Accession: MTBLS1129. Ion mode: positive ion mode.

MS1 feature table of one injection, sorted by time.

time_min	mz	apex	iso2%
1.93	495.169	4.8e3	-
1.93	367.149	2.9e4	-
1.93	298.115	2.2e4	-
1.93	440.090	1.3e4	-
1.93	287.076	7.5e3	-
1.93	244.165	7.0e3	-
1.94	459.068	7.9e3	-
1.94	385.717	7.8e3	-
1.94	549.284	6.9e3	-
1.94	357.251	5.5e3	-
1.94	467.057	4.9e3	-
1.95	459.601	9.1e3	-
1.95	440.965	5.1e3	-
1.96	263.593	1.8e4	-
1.96	240.102	7.1e3	-
1.96	451.602	5.2e3	-
1.97	136.062	2.7e4	-
1.97	447.548	5.9e3	-
1.97	346.965	5.3e3	-
1.97	347.218	5.0e3	-
1.97	574.127	3.6e4	-
1.97	306.543	1.4e4	-
1.97	315.548	5.7e3	-
1.98	305.086	2.5e4	-
1.98	590.124	7.2e3	-
1.98	265.080	2.2e4	-
1.98	282.119	9.8e3	-
1.98	328.697	5.8e3	-
1.99	166.075	1.2e4	-
2.00	236.070	7.4e3	-
2.02	279.096	4.6e4	-
2.02	241.981	4.0e4	-
2.02	316.054	2.7e4	-
2.02	88.953	2.4e4	-
2.02	198.941	1.7e4	-
2.02	100.112	8.2e3	-
2.02	88.020	7.9e3	-
2.02	368.847	6.1e3	-
2.02	236.073	7.6e3	-
2.03	315.676	1.4e4	-
2.04	427.225	2.2e4	-
2.04	348.103	7.9e3	-
2.05	118.123	6.0e3	-
2.06	472.241	2.7e4	5
2.06	247.128	5.6e3	-
2.07	295.129	1.6e4	-
2.07	272.936	5.7e3	-
2.10	172.309	4.8e3	-
2.11	258.064	3.0e4	-
2.11	242.100	2.6e4	-
2.11	138.542	1.0e4	-
2.11	150.049	9.9e3	-
2.11	129.536	9.0e3	-
2.11	299.091	8.6e3	-
2.11	202.107	8.5e3	-
2.11	195.122	8.0e3	-
2.11	181.071	7.2e3	-
2.11	317.102	5.3e3	-
2.11	276.075	7.0e3	-
2.12	233.077	6.3e3	-
2.13	334.111	7.6e3	-
2.13	279.092	6.2e3	-
2.14	252.074	2.2e4	-
2.15	185.023	7.6e3	-
2.16	247.128	2.3e4	-
2.17	431.536	2.3e4	-
2.17	635.803	9.7e3	-
2.17	257.975	5.5e3	-
2.19	408.885	4.9e3	-
2.19	218.151	6.6e3	-
2.19	239.966	5.3e3	-
2.20	207.109	1.2e4	-
2.20	201.044	1.1e4	-
2.20	98.536	5.1e3	-
2.21	257.975	5.2e3	-
2.22	334.160	9.6e3	-
2.22	239.969	5.6e3	-
2.22	297.170	5.9e4	-
2.22	417.244	1.6e4	4
2.22	316.144	7.8e3	-
2.22	446.261	7.7e3	-
2.22	593.329	6.2e3	-
2.23	384.183	1.3e4	-
2.23	272.933	6.2e3	-
2.23	517.261	1.8e4	-
2.23	472.754	9.1e3	-
2.23	729.414	7.9e3	-
2.23	256.459	6.7e3	-
2.23	630.345	6.7e3	-
2.24	302.195	3.3e4	-
2.25	203.026	8.9e3	-
2.26	185.014	3.2e4	-
2.26	226.040	2.9e4	-
2.26	244.050	1.5e4	-
2.26	331.071	1.3e4	-
2.26	210.062	1.2e4	-
2.26	480.257	7.2e3	-
2.26	228.072	6.2e3	-
2.26	208.027	5.5e3	-
2.26	113.523	5.1e3	-
